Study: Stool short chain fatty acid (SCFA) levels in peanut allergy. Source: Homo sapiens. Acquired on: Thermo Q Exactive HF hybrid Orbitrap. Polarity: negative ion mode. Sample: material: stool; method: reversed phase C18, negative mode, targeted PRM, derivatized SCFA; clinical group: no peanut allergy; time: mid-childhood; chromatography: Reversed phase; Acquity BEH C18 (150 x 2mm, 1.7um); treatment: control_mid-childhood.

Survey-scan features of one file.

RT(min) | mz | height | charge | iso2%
9.29 | 243.9554 | 8.3e3 | - | -
9.29 | 175.0599 | 7.7e3 | - | -
9.30 | 298.1519 | 1.7e4 | - | -
9.30 | 252.9959 | 1.7e4 | - | -
9.30 | 160.9142 | 1.5e4 | - | -
9.30 | 282.9359 | 1.2e4 | - | -
9.30 | 429.8589 | 1.2e4 | - | -
9.30 | 313.1111 | 1.2e4 | - | -
9.30 | 201.1486 | 1.0e4 | - | -
9.30 | 341.1057 | 9.0e3 | - | -
9.30 | 360.8573 | 8.9e3 | - | -
9.30 | 159.9806 | 8.5e3 | - | -
9.30 | 273.9178 | 8.3e3 | - | -
9.30 | 219.9492 | 8.2e3 | - | -
9.30 | 288.9139 | 7.5e3 | - | -
9.30 | 152.0340 | 1.1e4 | - | -
9.31 | 297.2429 | 1.8e4 | - | -
9.31 | 292.8701 | 9.8e3 | - | -
9.31 | 411.1453 | 8.9e3 | - | -
9.31 | 237.1004 | 8.7e3 | - | -
9.31 | 329.8378 | 8.1e3 | - | -
9.31 | 187.0601 | 6.5e3 | - | -
9.31 | 339.9084 | 6.5e3 | - | -
9.31 | 189.9200 | 5.9e3 | - | -
9.32 | 274.0774 | 1.8e4 | - | -
9.32 | 301.9175 | 1.2e4 | - | -
9.32 | 243.1232 | 9.3e3 | - | -
9.32 | 229.1438 | 8.8e3 | - | -
9.32 | 419.3103 | 8.2e3 | - | -
9.32 | 181.9308 | 6.2e3 | - | -
9.32 | 215.1280 | 1.8e4 | - | -
9.32 | 294.9844 | 9.5e3 | - | -
9.32 | 361.1288 | 8.8e3 | - | -
9.32 | 361.2016 | 1.4e4 | - | -
9.32 | 305.9171 | 7.1e3 | - | -
9.33 | 383.1107 | 1.5e4 | - | -
9.33 | 162.8378 | 6.9e3 | - | -
9.33 | 174.9971 | 1.1e4 | - | -
9.33 | 254.9051 | 6.2e3 | - | -
9.33 | 325.1652 | 6.0e3 | - | -
9.34 | 273.1703 | 1.7e4 | - | -
9.34 | 168.0290 | 1.5e4 | - | -
9.34 | 297.2457 | 1.3e4 | - | -
9.34 | 358.1406 | 1.3e4 | - | -
9.34 | 196.9209 | 8.7e3 | - | -
9.34 | 209.9345 | 8.6e3 | - | -
9.34 | 369.9049 | 7.5e3 | - | -
9.34 | 308.1247 | 6.8e3 | - | -
9.34 | 182.9204 | 6.4e3 | - | -
9.34 | 459.8836 | 6.0e3 | - | -
9.34 | 265.9100 | 6.8e3 | - | -
9.34 | 310.8615 | 6.3e3 | - | -
9.34 | 292.9864 | 6.3e3 | - | -
9.35 | 344.1612 | 1.3e4 | - | -
9.35 | 373.1489 | 9.0e3 | - | -
9.35 | 255.0326 | 8.5e3 | - | -
9.35 | 274.9597 | 6.6e3 | - | -
9.35 | 197.9221 | 6.6e3 | - | -
9.35 | 399.9191 | 6.4e3 | - | -
9.35 | 209.8329 | 1.7e4 | - | -
9.35 | 400.9087 | 8.0e3 | - | -
9.35 | 328.1299 | 7.8e3 | - | -
9.35 | 340.2025 | 7.4e3 | - | -
9.35 | 187.8725 | 7.2e3 | - | -
9.35 | 171.1015 | 6.4e3 | - | -
9.35 | 312.9347 | 6.2e3 | - | -
9.35 | 392.8690 | 5.9e3 | - | -
9.36 | 154.9949 | 6.6e3 | - | -
9.36 | 271.1547 | 1.8e4 | - | -
9.36 | 174.9136 | 1.6e4 | - | -
9.36 | 213.0218 | 1.0e4 | - | -
9.36 | 325.8615 | 9.1e3 | - | -
9.36 | 167.8355 | 8.3e3 | - | -
9.36 | 235.8606 | 7.4e3 | - | -
9.36 | 363.8688 | 7.1e3 | - | -
9.36 | 369.1734 | 6.5e3 | - | -
9.36 | 481.3024 | 5.9e3 | - | -
9.36 | 433.8702 | 1.5e4 | - | -
9.36 | 190.9462 | 1.1e4 | - | -
9.36 | 318.8742 | 1.1e4 | - | -
9.36 | 261.8919 | 9.3e3 | - | -
9.36 | 286.9077 | 7.5e3 | - | -
9.36 | 259.9088 | 7.1e3 | - | -
9.36 | 268.8680 | 7.0e3 | - | -
9.36 | 365.8884 | 6.7e3 | - | -
9.36 | 269.1390 | 6.3e3 | - | -
9.37 | 215.9293 | 1.5e4 | - | -
9.37 | 255.8214 | 1.2e4 | - | -
9.37 | 362.8746 | 1.1e4 | - | -
9.37 | 201.0759 | 8.0e3 | - | -
9.37 | 493.1483 | 7.3e3 | - | -
9.37 | 217.9273 | 1.3e4 | - | -
9.37 | 417.0815 | 7.0e3 | - | -
9.37 | 398.8858 | 6.8e3 | - | -
9.37 | 198.9216 | 6.4e3 | - | -
9.37 | 425.1247 | 5.8e3 | - | -
9.38 | 200.1282 | 7.0e3 | - | -
9.38 | 430.8598 | 6.6e3 | - | -
9.38 | 154.9892 | 7.8e3 | - | -
9.39 | 241.8818 | 1.1e4 | - | -
9.39 | 170.8321 | 6.2e3 | - | -
9.39 | 209.0116 | 6.0e3 | - | -
9.39 | 371.1891 | 7.9e3 | - | -
9.39 | 477.0097 | 7.6e3 | - | -
9.39 | 162.8922 | 6.4e3 | - | -
9.39 | 426.8474 | 6.2e3 | - | -
9.39 | 430.9274 | 6.0e3 | - | -
9.40 | 449.0148 | 1.0e4 | - | -
9.40 | 339.9079 | 7.3e3 | - | -
9.40 | 467.0537 | 6.1e3 | - | -
9.40 | 297.2419 | 1.9e4 | - | -
9.40 | 174.9954 | 1.4e4 | - | -
9.40 | 332.0762 | 1.4e4 | - | -
9.40 | 253.9545 | 1.0e4 | - | -
9.40 | 321.9032 | 9.9e3 | - | -
9.40 | 320.9031 | 8.4e3 | - | -
9.40 | 435.0430 | 7.7e3 | - | -
9.40 | 181.9365 | 7.3e3 | - | -
9.41 | 165.8931 | 1.1e4 | - | -
9.41 | 379.2331 | 8.9e3 | - | -
9.41 | 355.1943 | 7.3e3 | - | -
9.41 | 199.9387 | 6.0e3 | - | -
9.41 | 234.1574 | 6.0e3 | - | -
9.41 | 208.0606 | 1.4e4 | - | -
9.41 | 488.0802 | 1.2e4 | - | -
9.41 | 294.8847 | 1.1e4 | - | -
9.41 | 437.8478 | 6.9e3 | - | -
9.41 | 402.8981 | 6.7e3 | - | -
9.41 | 314.9234 | 6.5e3 | - | -
9.42 | 439.1402 | 1.7e4 | - | -
9.42 | 387.1479 | 7.0e3 | - | -
9.42 | 369.1736 | 6.5e3 | - | -
9.42 | 285.1702 | 8.0e3 | - | -
9.42 | 373.9045 | 6.0e3 | - | -
9.42 | 365.8885 | 5.7e3 | - | -
9.43 | 383.2070 | 2.2e4 | - | -
9.43 | 297.0640 | 1.5e4 | - | -
9.43 | 174.9150 | 1.1e4 | - | -
9.43 | 339.1628 | 9.5e3 | - | -
9.43 | 307.8898 | 7.9e3 | - | -
9.43 | 185.0808 | 6.6e3 | - | -
9.43 | 405.1892 | 6.2e3 | - | -
9.43 | 231.0867 | 5.8e3 | - | -
9.43 | 423.0986 | 1.9e4 | - | -
9.43 | 345.1702 | 1.2e4 | - | -
9.43 | 345.9011 | 8.7e3 | - | -
9.44 | 316.9054 | 5.9e3 | - | -
9.44 | 267.8475 | 1.2e4 | - | -
9.44 | 257.8185 | 1.2e4 | - | -
9.44 | 181.9308 | 7.5e3 | - | -
9.44 | 156.0654 | 6.0e3 | - | -
9.45 | 337.2015 | 1.9e4 | - | -
9.45 | 160.9342 | 1.7e4 | - | -
9.45 | 174.9957 | 1.6e4 | - | -
9.45 | 459.1265 | 8.2e3 | - | -
9.45 | 325.9004 | 8.0e3 | - | -
9.45 | 495.0875 | 7.5e3 | - | -
9.45 | 239.9344 | 5.9e3 | - | -
9.45 | 297.2434 | 2.2e4 | - | -
9.45 | 363.0942 | 1.7e4 | - | -
9.45 | 368.0857 | 1.5e4 | - | -
9.45 | 336.0752 | 1.2e4 | - | -
9.45 | 460.0854 | 9.3e3 | - | -
9.45 | 490.0957 | 8.3e3 | - | -
9.45 | 243.9554 | 7.7e3 | - | -
9.45 | 463.0769 | 7.1e3 | - | -
9.45 | 292.9864 | 6.6e3 | - | -
9.47 | 261.8504 | 1.6e4 | - | -
9.47 | 162.9113 | 8.8e3 | - | -
9.47 | 297.0600 | 2.2e4 | - | -
9.47 | 180.9287 | 8.9e3 | - | -
9.47 | 237.1127 | 8.2e3 | - | -
9.47 | 247.8895 | 6.3e3 | - | -
9.48 | 405.0595 | 1.9e4 | - | -
9.48 | 247.9230 | 1.4e4 | - | -
9.48 | 229.1437 | 1.3e4 | - | -
9.48 | 438.8732 | 1.1e4 | - | -
9.48 | 329.1598 | 8.1e3 | - | -
9.49 | 165.0544 | 1.0e4 | - | -
9.49 | 428.1135 | 9.0e3 | - | -
9.49 | 423.1453 | 1.4e4 | - | -
9.49 | 327.0434 | 1.4e4 | - | -
9.49 | 199.8986 | 1.3e4 | - | -
9.49 | 464.8776 | 1.0e4 | - | -
9.50 | 297.2455 | 1.7e4 | - | -
9.50 | 244.9471 | 1.4e4 | - | -
9.50 | 174.9970 | 1.4e4 | - | -
9.50 | 325.9058 | 1.3e4 | - | -
9.50 | 333.0148 | 1.6e4 | - | -
9.50 | 356.1145 | 1.5e4 | - | -
9.50 | 277.0140 | 1.4e4 | - | -
9.50 | 346.0418 | 1.3e4 | - | -
9.50 | 384.8839 | 1.2e4 | - | -
9.51 | 196.1161 | 2.0e4 | - | -
9.51 | 376.0129 | 2.0e4 | - | -
9.51 | 278.0929 | 2.0e4 | - | -
9.51 | 223.1272 | 1.8e4 | - | -
9.51 | 371.2008 | 1.7e4 | - | -
9.51 | 180.9287 | 1.2e4 | - | -
9.51 | 277.1836 | 2.0e4 | - | -
9.51 | 152.0453 | 1.8e4 | - | -
9.51 | 315.1385 | 1.6e4 | - | -
9.51 | 175.9675 | 1.5e4 | - | -
9.51 | 313.1277 | 1.4e4 | - | -
9.51 | 277.1784 | 1.2e4 | - | -
9.51 | 176.8161 | 1.1e4 | - | -
9.52 | 253.1440 | 2.2e4 | - | -
9.52 | 248.9087 | 1.9e4 | - | -
9.52 | 339.0472 | 1.8e4 | - | -
9.52 | 215.0917 | 1.4e4 | - | -
9.52 | 208.0718 | 1.1e4 | - | -
9.53 | 340.0080 | 1.7e4 | - | -
9.53 | 369.0802 | 1.5e4 | - | -
9.53 | 228.9594 | 1.5e4 | - | -
9.53 | 182.9875 | 9.0e3 | - | -
9.53 | 274.0774 | 2.3e4 | - | -
9.54 | 180.8985 | 1.4e4 | - | -
9.54 | 385.9384 | 1.3e4 | - | -
9.54 | 272.8983 | 1.2e4 | - | -
9.54 | 339.0184 | 1.2e4 | - | -
9.54 | 400.9086 | 8.1e3 | - | -
9.54 | 297.0611 | 2.2e4 | - | -
9.54 | 154.9174 | 1.9e4 | - | -
9.54 | 188.9065 | 1.8e4 | - | -
9.54 | 174.9137 | 1.7e4 | - | -
9.54 | 271.0807 | 1.6e4 | - | -
9.54 | 425.1610 | 1.4e4 | - | -
9.54 | 235.8610 | 9.3e3 | - | -
9.54 | 310.8615 | 9.1e3 | - | -
9.54 | 390.9008 | 8.6e3 | - | -
9.55 | 290.9027 | 8.9e3 | - | -
9.55 | 285.1702 | 1.1e4 | - | -
9.55 | 315.1437 | 8.8e3 | - | -
9.56 | 265.0302 | 8.6e3 | - | -
9.56 | 273.1339 | 8.4e3 | - | -
9.56 | 168.9190 | 8.3e3 | - | -
9.56 | 389.8909 | 8.1e3 | - | -
9.56 | 314.9234 | 7.7e3 | - | -
9.56 | 392.8691 | 6.5e3 | - | -
9.56 | 424.9109 | 6.0e3 | - | -
9.57 | 187.1329 | 8.6e3 | - | -
9.57 | 379.2332 | 7.6e3 | - | -
9.57 | 162.0184 | 6.4e3 | - | -
9.57 | 266.1301 | 1.1e4 | - | -
9.58 | 385.1322 | 9.4e3 | - | -
9.58 | 439.1401 | 9.0e3 | - | -
9.58 | 369.9050 | 8.6e3 | - | -
9.58 | 417.1113 | 7.8e3 | - | -
9.58 | 287.1496 | 7.4e3 | - | -
9.58 | 286.9693 | 6.9e3 | - | -
9.58 | 316.8962 | 6.8e3 | - | -
9.58 | 209.0116 | 6.8e3 | - | -
9.58 | 263.8889 | 6.8e3 | - | -
9.58 | 356.1250 | 6.2e3 | - | -
9.58 | 187.9408 | 6.5e3 | - | -
9.59 | 316.9054 | 5.7e3 | - | -
9.59 | 160.8408 | 7.0e3 | - | -
9.60 | 309.1314 | 1.2e4 | - | -
9.60 | 325.9004 | 8.4e3 | - | -
9.60 | 308.1557 | 8.2e3 | - | -
9.60 | 369.1735 | 5.8e3 | - | -
9.61 | 307.8899 | 8.8e3 | - | -
9.61 | 386.8617 | 6.8e3 | - | -
9.61 | 254.9204 | 6.7e3 | - | -
9.61 | 242.8742 | 1.1e4 | - | -
9.61 | 181.0156 | 7.8e3 | - | -
9.61 | 459.8835 | 6.8e3 | - | -
9.61 | 297.2425 | 1.9e4 | - | -
9.61 | 253.9545 | 9.1e3 | - | -
9.61 | 365.8885 | 7.2e3 | - | -
9.61 | 383.2070 | 7.2e3 | - | -
9.61 | 369.1266 | 6.3e3 | - | -
9.61 | 311.1490 | 6.2e3 | - | -
9.62 | 235.9901 | 7.5e3 | - | -
9.62 | 366.9301 | 5.9e3 | - | -
9.62 | 345.1547 | 1.8e4 | - | -
9.62 | 323.1494 | 9.4e3 | - | -
9.62 | 363.1244 | 7.7e3 | - | -
9.62 | 328.8938 | 6.7e3 | - | -
9.62 | 380.1589 | 6.5e3 | - | -
9.62 | 244.8874 | 6.2e3 | - | -
9.63 | 171.9795 | 8.5e3 | - | -
9.63 | 269.1390 | 7.8e3 | - | -
9.63 | 297.1164 | 7.4e3 | - | -
9.63 | 242.1754 | 6.8e3 | - | -
9.63 | 430.8599 | 6.1e3 | - | -
9.63 | 197.1537 | 1.6e4 | - | -
9.63 | 164.0453 | 6.7e3 | - | -
9.63 | 254.9051 | 6.5e3 | - | -
9.63 | 181.9308 | 6.5e3 | - | -
9.63 | 201.0759 | 6.4e3 | - | -
9.63 | 259.9088 | 6.3e3 | - | -
9.63 | 458.8610 | 6.1e3 | - | -
9.64 | 309.8790 | 1.1e4 | - | -
9.64 | 248.8993 | 1.0e4 | - | -
9.64 | 360.8573 | 8.4e3 | - | -
9.64 | 285.1338 | 6.3e3 | - | -
9.65 | 229.9003 | 7.5e3 | - | -
9.65 | 259.1909 | 6.8e3 | - | -
9.65 | 265.9100 | 6.6e3 | - | -
9.65 | 322.9037 | 6.6e3 | - | -
9.65 | 318.0613 | 6.5e3 | - | -
9.65 | 423.1454 | 1.1e4 | - | -
9.65 | 357.1543 | 6.4e3 | - | -
9.65 | 319.8884 | 6.0e3 | - | -
9.65 | 402.8980 | 6.0e3 | - | -
9.66 | 190.9462 | 1.3e4 | - | -
9.66 | 307.1157 | 7.7e3 | - | -
9.66 | 352.9115 | 6.6e3 | - | -
9.66 | 243.1594 | 5.9e3 | - | -
9.66 | 203.0554 | 5.7e3 | - | -
9.66 | 271.1546 | 7.3e3 | - | -
9.66 | 426.8474 | 6.1e3 | - | -
9.67 | 356.1613 | 2.1e4 | - | -
9.67 | 280.9377 | 6.4e3 | - | -
9.67 | 151.0387 | 1.2e4 | - | -
9.67 | 387.1478 | 5.9e3 | - | -
9.67 | 318.9515 | 5.8e3 | - | -
9.68 | 309.0989 | 1.7e4 | - | -
9.68 | 268.1913 | 8.7e3 | - | -
9.68 | 339.9078 | 8.1e3 | - | -
9.68 | 277.9136 | 5.8e3 | - | -
9.68 | 359.1701 | 5.8e3 | - | -
9.68 | 181.0858 | 2.0e4 | - | -
9.68 | 440.1316 | 1.8e4 | 1 | -
9.68 | 168.9190 | 6.6e3 | - | -
9.68 | 290.9028 | 6.3e3 | - | -
9.68 | 195.0401 | 6.3e3 | - | -
9.68 | 390.9009 | 6.2e3 | - | -
9.68 | 257.1752 | 5.9e3 | - | -
9.69 | 476.1084 | 1.0e4 | - | -
9.69 | 261.8919 | 9.8e3 | - | -
9.69 | 267.8863 | 6.2e3 | - | -
9.69 | 318.0918 | 1.5e4 | - | -
9.69 | 315.0730 | 6.6e3 | - | -
9.69 | 392.8690 | 5.8e3 | - | -
9.70 | 199.0966 | 8.5e3 | - | -
9.70 | 331.1909 | 8.0e3 | - | -
9.70 | 162.0184 | 6.9e3 | - | -
9.70 | 159.9806 | 7.3e3 | - | -
9.70 | 174.0009 | 7.1e3 | - | -
9.70 | 244.9847 | 6.3e3 | - | -
9.70 | 317.1387 | 6.3e3 | - | -
9.71 | 439.1401 | 6.8e3 | - | -
9.71 | 383.1335 | 6.8e3 | - | -
9.72 | 464.8776 | 6.8e3 | - | -
9.72 | 320.8703 | 6.4e3 | - | -
9.72 | 190.9035 | 6.2e3 | - | -
9.72 | 401.1221 | 9.8e3 | - | -
9.72 | 310.1558 | 8.3e3 | - | -
9.72 | 344.1249 | 7.2e3 | - | -
9.72 | 154.9893 | 7.1e3 | - | -
9.72 | 212.1001 | 6.1e3 | - | -
9.72 | 263.8889 | 7.0e3 | - | -
9.72 | 173.0444 | 6.3e3 | - | -
9.73 | 371.1891 | 1.6e4 | - | -
9.73 | 431.2279 | 1.1e4 | - | -
9.73 | 259.9088 | 6.3e3 | - | -
9.73 | 411.1453 | 1.7e4 | - | -
9.73 | 174.9965 | 1.5e4 | - | -
9.73 | 181.0153 | 9.3e3 | - | -
9.73 | 235.9897 | 7.5e3 | - | -
9.73 | 342.8722 | 6.5e3 | - | -
9.73 | 269.1390 | 6.4e3 | - | -
9.73 | 285.0798 | 5.8e3 | - | -
9.74 | 227.1281 | 1.9e4 | - | -
9.74 | 311.0954 | 9.4e3 | - | -
9.74 | 187.9408 | 7.2e3 | - | -
9.74 | 209.9345 | 7.3e3 | - | -
9.74 | 239.9343 | 7.1e3 | - | -
9.75 | 297.1166 | 9.2e3 | - | -
9.75 | 162.0184 | 6.8e3 | - | -
9.75 | 267.1433 | 1.2e4 | - | -
9.75 | 162.8922 | 6.9e3 | - | -
9.75 | 381.1912 | 6.3e3 | - | -
9.76 | 255.0365 | 1.2e4 | - | -
9.76 | 285.1702 | 8.7e3 | - | -
9.76 | 184.8945 | 6.3e3 | - | -
9.76 | 168.8351 | 6.1e3 | - | -
9.76 | 154.9892 | 6.0e3 | - | -
9.76 | 309.8559 | 5.8e3 | - | -
9.77 | 369.1735 | 8.3e3 | - | -
9.77 | 450.2240 | 6.5e3 | - | -
9.77 | 265.0302 | 6.1e3 | - | -
9.77 | 175.0600 | 5.8e3 | - | -
9.77 | 339.9079 | 6.9e3 | - | -
9.77 | 292.9865 | 6.0e3 | - | -
9.78 | 285.0472 | 6.5e3 | - | -
9.78 | 283.1004 | 9.7e3 | - | -
9.78 | 196.9429 | 7.9e3 | - | -
9.78 | 326.1507 | 7.8e3 | - | -
9.78 | 286.9078 | 7.8e3 | - | -
9.78 | 189.9201 | 6.2e3 | - | -
9.78 | 209.0116 | 5.8e3 | - | -
9.79 | 432.8645 | 6.1e3 | - | -
9.79 | 336.8554 | 6.3e3 | - | -
9.80 | 424.1010 | 1.4e4 | - | -
9.80 | 341.1599 | 7.8e3 | - | -
9.80 | 313.1748 | 6.4e3 | - | -
9.80 | 369.9050 | 6.2e3 | - | -
